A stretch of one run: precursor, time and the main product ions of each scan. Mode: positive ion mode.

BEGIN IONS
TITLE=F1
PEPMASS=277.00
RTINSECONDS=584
259.114 999
END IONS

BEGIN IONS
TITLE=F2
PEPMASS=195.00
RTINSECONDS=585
77.035 146
95.049 216
107.043 115
136.045 388
153.131 137
163.075 999
167.069 143
END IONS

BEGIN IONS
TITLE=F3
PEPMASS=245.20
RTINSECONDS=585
203.868 999
END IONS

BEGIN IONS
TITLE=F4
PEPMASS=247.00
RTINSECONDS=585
145.079 849
200.871 999
END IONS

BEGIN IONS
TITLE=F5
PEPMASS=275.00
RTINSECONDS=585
172.862 999
256.842 406
END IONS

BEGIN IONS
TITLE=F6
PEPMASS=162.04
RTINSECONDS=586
56.942 64
58.940 49
70.063 321
71.932 54
73.028 999
116.072 433
144.043 101
144.071 51
END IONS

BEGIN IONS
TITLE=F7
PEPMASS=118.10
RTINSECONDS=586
55.934 251
56.941 34
58.065 999
59.072 285
59.930 56
61.928 28
71.929 346
72.937 946
76.931 95
89.940 249
END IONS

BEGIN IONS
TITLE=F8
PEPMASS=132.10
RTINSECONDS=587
55.931 239
56.935 191
60.984 25
62.928 413
71.928 464
72.934 698
73.938 663
89.941 446
90.902 999
90.937 278
90.944 45
90.975 30
103.955 161
113.960 68
END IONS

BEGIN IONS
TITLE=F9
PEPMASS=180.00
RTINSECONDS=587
120.946 999
END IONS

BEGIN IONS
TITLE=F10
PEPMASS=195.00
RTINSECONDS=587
55.056 774
58.068 265
79.059 309
91.052 166
95.048 847
107.044 540
121.056 382
136.044 203
152.067 429
163.066 444
163.072 999
177.095 462
END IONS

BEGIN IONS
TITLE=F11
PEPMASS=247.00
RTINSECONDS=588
201.091 999
203.108 335
END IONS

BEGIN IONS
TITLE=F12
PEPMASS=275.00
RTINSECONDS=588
204.840 455
246.853 999
END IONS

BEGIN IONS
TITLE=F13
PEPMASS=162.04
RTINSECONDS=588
70.064 104
71.930 28
73.029 999
116.047 54
116.070 161
133.910 29
134.073 116
144.059 80
146.095 60
END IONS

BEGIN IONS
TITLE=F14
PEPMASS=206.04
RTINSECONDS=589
73.027 999
END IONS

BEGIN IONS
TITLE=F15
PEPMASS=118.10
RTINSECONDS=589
55.934 352
56.944 82
58.065 999
59.072 262
59.931 58
71.929 287
72.936 978
76.932 57
83.931 34
89.939 249
END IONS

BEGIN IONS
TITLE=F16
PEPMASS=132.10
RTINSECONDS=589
51.940 66
55.933 264
56.933 104
62.929 270
62.985 73
71.930 326
72.936 999
73.939 388
89.938 262
90.904 743
90.938 146
90.972 117
102.955 93
113.959 164
END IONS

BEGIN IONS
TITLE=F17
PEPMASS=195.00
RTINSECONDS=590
77.038 506
93.033 247
95.057 999
121.067 423
163.078 997
END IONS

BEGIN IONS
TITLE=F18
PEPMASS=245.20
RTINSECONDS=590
245.074 375
245.097 568
245.114 999
END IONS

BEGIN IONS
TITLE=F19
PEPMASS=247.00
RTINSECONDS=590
246.862 636
247.088 91
247.100 409
247.113 726
247.127 999
247.169 409
247.223 182
END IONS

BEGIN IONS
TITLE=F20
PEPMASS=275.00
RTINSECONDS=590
72.933 999
END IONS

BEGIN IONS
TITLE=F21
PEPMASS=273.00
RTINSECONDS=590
273.088 519
273.118 164
273.137 109
273.161 999
END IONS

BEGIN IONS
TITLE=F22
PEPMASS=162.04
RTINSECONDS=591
57.936 48
69.879 40
70.066 207
73.029 999
84.962 58
116.072 435
147.074 58
END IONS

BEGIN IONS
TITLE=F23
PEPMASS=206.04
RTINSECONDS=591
164.905 999
END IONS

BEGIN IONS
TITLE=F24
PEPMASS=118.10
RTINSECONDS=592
55.934 274
56.052 32
56.942 32
58.064 999
59.072 351
59.931 47
71.929 343
72.937 861
76.936 30
89.940 170
END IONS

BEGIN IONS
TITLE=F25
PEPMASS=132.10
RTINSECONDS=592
55.935 168
56.935 345
61.928 76
62.929 595
71.931 235
72.928 249
72.937 460
73.938 587
88.014 150
89.940 334
90.903 999
90.939 280
113.956 445
END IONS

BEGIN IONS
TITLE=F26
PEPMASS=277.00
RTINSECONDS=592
173.864 999
END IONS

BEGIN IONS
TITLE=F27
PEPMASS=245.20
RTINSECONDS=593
175.861 999
END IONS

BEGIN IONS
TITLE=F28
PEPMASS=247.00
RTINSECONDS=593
145.102 999
END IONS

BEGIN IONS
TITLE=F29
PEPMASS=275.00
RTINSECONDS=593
133.923 440
172.860 999
END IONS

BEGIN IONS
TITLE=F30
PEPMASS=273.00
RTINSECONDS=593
109.097 999
END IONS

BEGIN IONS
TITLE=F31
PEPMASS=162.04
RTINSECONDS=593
55.932 47
57.934 119
70.064 309
71.931 133
73.027 999
98.959 83
116.073 745
134.070 36
END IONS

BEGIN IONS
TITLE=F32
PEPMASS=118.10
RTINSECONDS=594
55.934 321
56.941 57
58.065 917
59.073 263
59.934 52
71.928 338
72.936 999
76.927 44
89.939 252
END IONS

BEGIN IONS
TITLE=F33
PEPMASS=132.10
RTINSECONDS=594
55.936 225
56.937 240
62.930 396
62.980 56
71.928 180
72.937 954
73.028 60
73.938 400
89.941 480
90.903 999
90.941 618
103.952 144
104.052 36
114.967 76
END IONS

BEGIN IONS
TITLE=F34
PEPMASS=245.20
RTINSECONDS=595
245.097 999
245.119 549
END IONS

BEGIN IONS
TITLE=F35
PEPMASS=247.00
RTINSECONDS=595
124.084 392
173.129 463
201.098 999
END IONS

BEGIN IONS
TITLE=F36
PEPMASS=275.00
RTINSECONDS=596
113.027 749
157.051 168
200.861 285
201.075 999
219.100 447
247.083 738
247.112 422
END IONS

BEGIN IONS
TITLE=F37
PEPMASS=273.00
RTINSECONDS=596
217.086 999
END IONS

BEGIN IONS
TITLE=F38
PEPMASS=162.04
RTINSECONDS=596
70.064 106
73.028 999
116.063 93
116.069 255
145.083 153
146.095 128
END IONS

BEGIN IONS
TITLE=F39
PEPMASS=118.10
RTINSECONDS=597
55.934 354
58.065 959
58.890 20
59.073 271
59.931 45
70.937 30
71.929 431
72.937 999
76.934 23
89.939 370
100.935 36
END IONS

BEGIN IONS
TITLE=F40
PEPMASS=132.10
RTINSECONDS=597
55.933 66
56.938 67
62.926 155
62.935 82
63.929 71
71.927 279
72.933 999
73.937 479
89.940 322
90.902 904
90.940 569
103.958 120
113.959 379
END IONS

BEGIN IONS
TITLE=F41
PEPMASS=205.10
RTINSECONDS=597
149.027 999
END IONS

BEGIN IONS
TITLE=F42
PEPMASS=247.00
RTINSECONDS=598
145.105 795
228.907 999
END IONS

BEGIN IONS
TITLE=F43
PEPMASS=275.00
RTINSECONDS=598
70.978 132
111.009 220
113.029 999
117.067 226
157.054 229
200.858 148
201.071 444
201.085 748
247.083 492
END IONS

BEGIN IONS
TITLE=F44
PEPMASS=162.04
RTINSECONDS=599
58.943 76
70.064 62
73.027 999
116.070 491
127.981 28
146.102 89
END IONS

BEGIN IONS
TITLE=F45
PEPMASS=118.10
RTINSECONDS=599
55.934 196
56.941 53
58.064 859
59.073 400
59.930 36
71.928 333
72.936 999
73.957 20
76.931 89
89.939 187
END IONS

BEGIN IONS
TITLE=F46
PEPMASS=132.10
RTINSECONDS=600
55.936 268
56.932 87
56.941 77
57.935 58
62.929 410
71.928 132
72.928 77
72.931 111
72.937 601
73.938 469
89.936 364
90.902 999
90.942 183
114.965 137
END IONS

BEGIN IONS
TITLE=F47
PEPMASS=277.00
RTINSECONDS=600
129.874 999
END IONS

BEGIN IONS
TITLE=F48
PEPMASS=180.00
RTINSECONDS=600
106.064 999
END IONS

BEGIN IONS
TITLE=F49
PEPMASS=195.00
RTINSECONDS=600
77.037 304
91.051 413
93.069 417
95.048 253
105.071 355
121.065 999
123.080 623
133.095 299
135.071 301
135.119 402
163.070 828
163.081 221
177.083 345
177.096 345
END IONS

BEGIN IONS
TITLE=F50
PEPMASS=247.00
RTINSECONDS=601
205.917 999
218.880 515
END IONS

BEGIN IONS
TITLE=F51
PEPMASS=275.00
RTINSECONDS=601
80.948 82
111.013 96
113.027 97
157.051 404
201.086 999
233.839 209
247.089 214
END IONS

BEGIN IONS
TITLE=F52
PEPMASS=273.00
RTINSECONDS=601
133.101 552
245.113 999
255.017 255
END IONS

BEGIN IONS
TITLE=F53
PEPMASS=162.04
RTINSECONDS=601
70.066 111
73.029 999
116.065 131
116.074 376
134.083 38
144.072 106
END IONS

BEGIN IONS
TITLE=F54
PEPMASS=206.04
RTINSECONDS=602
72.086 894
132.044 605
160.107 999
END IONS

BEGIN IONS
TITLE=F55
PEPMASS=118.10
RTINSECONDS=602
55.933 272
57.890 38
58.065 999
59.073 242
59.929 28
71.930 375
72.937 828
76.930 69
89.941 220
END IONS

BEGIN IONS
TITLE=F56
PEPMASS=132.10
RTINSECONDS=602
55.932 341
62.928 362
62.980 47
71.928 298
72.934 999
73.937 482
89.940 142
90.902 870
90.942 143
END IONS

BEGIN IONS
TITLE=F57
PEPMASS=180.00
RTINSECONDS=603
55.054 999
72.936 383
120.953 987
END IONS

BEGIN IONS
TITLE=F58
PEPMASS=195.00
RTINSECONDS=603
55.934 64
67.054 70
80.057 154
91.055 164
94.037 167
95.045 84
119.084 281
121.030 378
123.085 667
135.062 200
136.047 701
149.069 420
163.089 439
167.067 999
END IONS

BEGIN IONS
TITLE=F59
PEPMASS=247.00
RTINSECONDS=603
124.088 999
187.904 964
END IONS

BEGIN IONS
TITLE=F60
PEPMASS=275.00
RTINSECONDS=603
113.027 135
157.051 956
201.076 360
247.081 999
END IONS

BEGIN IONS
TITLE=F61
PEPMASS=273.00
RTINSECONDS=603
130.925 999
185.061 475
END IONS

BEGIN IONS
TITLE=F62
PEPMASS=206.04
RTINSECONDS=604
146.893 999
END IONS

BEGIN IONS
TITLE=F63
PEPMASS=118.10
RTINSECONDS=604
55.934 233
56.941 76
58.064 966
59.073 268
59.930 66
71.928 271
72.936 999
76.934 29
89.940 231
END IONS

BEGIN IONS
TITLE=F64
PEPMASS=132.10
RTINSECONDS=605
55.933 161
56.932 185
62.927 429
62.980 122
71.929 253
72.935 879
73.937 488
89.938 175
90.903 999
90.943 176
90.981 88
103.959 94
113.959 295
END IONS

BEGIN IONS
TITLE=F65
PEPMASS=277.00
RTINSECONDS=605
173.856 999
END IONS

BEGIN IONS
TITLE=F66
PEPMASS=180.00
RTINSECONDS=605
108.075 999
120.948 726
END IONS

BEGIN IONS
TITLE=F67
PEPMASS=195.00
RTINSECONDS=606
77.038 430
95.046 775
107.056 380
110.069 513
121.026 404
136.054 999
163.069 859
163.077 625
165.069 157
167.084 633
177.093 814
END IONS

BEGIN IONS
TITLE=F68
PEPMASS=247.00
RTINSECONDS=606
172.857 915
205.876 999
205.913 375
END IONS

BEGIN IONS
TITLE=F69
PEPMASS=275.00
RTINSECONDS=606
275.091 890
275.163 999
END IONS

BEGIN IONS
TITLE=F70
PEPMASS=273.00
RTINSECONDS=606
273.114 133
273.126 200
273.150 133
273.165 999
273.181 466
END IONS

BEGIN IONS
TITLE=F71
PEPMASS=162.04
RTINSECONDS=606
57.933 39
70.064 50
72.046 65
73.028 999
88.069 64
116.068 224
116.078 128
118.069 55
END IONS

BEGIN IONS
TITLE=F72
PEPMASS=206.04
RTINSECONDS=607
132.046 999
END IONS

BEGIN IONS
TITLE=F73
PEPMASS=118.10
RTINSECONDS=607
55.934 343
56.943 46
57.935 31
58.064 923
58.889 20
59.072 267
59.930 24
71.930 337
72.936 999
76.931 89
89.939 306
100.947 27
END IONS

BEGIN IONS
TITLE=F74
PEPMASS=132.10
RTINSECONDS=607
55.935 125
56.931 33
62.927 299
71.928 268
72.928 113
72.937 480
73.936 339
89.942 314
90.902 999
90.940 84
103.957 160
104.051 22
113.958 130
114.969 166
END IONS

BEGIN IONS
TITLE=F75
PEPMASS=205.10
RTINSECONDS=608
121.024 296
130.922 999
145.910 162
176.945 357
END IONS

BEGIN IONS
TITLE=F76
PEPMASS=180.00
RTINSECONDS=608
120.954 999
END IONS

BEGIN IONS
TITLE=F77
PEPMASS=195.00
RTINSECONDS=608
65.039 316
81.065 528
95.047 381
136.048 456
149.061 716
152.064 724
163.069 999
163.079 500
167.067 758
END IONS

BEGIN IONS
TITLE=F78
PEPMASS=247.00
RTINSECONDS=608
57.069 274
70.064 697
71.069 451
88.076 335
89.079 449
102.088 300
106.087 643
107.089 461
229.230 999
229.241 274
END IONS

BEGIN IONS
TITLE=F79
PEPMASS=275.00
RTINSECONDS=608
157.055 221
201.078 999
END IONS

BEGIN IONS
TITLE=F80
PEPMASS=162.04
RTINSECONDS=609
55.933 24
58.944 25
70.063 208
72.044 28
73.028 999
88.075 46
116.070 402
116.079 53
127.972 37
END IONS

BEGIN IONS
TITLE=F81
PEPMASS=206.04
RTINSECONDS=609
206.093 444
206.114 999
206.162 222
END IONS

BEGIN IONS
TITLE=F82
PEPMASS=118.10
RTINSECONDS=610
55.934 211
57.890 65
58.065 999
59.072 235
59.930 22
71.929 335
72.937 953
76.931 40
89.938 255
100.940 25
END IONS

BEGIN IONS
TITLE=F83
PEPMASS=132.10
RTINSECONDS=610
55.934 167
56.934 63
61.927 22
62.927 640
62.981 100
71.929 384
72.936 999
73.937 439
89.939 481
90.903 772
90.940 456
103.955 171
113.962 357
END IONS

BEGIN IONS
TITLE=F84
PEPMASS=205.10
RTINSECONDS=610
55.934 204
72.934 233
130.920 312
130.930 312
149.020 999
END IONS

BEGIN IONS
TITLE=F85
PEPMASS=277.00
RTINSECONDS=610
128.872 999
END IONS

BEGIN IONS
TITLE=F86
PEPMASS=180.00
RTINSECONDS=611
120.957 999
END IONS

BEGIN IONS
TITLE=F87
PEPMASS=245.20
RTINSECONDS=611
209.862 999
END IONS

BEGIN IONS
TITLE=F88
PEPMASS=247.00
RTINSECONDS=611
70.063 225
88.071 101
103.095 205
106.087 222
124.087 225
203.214 77
218.884 159
229.235 999
END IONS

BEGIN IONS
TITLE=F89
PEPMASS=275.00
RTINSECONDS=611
200.861 999
END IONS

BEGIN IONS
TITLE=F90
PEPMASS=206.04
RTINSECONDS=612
89.938 250
132.045 907
159.981 998
160.040 999
160.098 999
END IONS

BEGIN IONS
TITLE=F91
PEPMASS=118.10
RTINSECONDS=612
55.934 230
56.943 33
57.939 53
58.064 817
59.073 195
59.928 23
71.929 340
72.937 999
76.929 32
89.939 146
END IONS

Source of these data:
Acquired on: ABI Sciex 5600 TripleTOF
Run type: standard
Sample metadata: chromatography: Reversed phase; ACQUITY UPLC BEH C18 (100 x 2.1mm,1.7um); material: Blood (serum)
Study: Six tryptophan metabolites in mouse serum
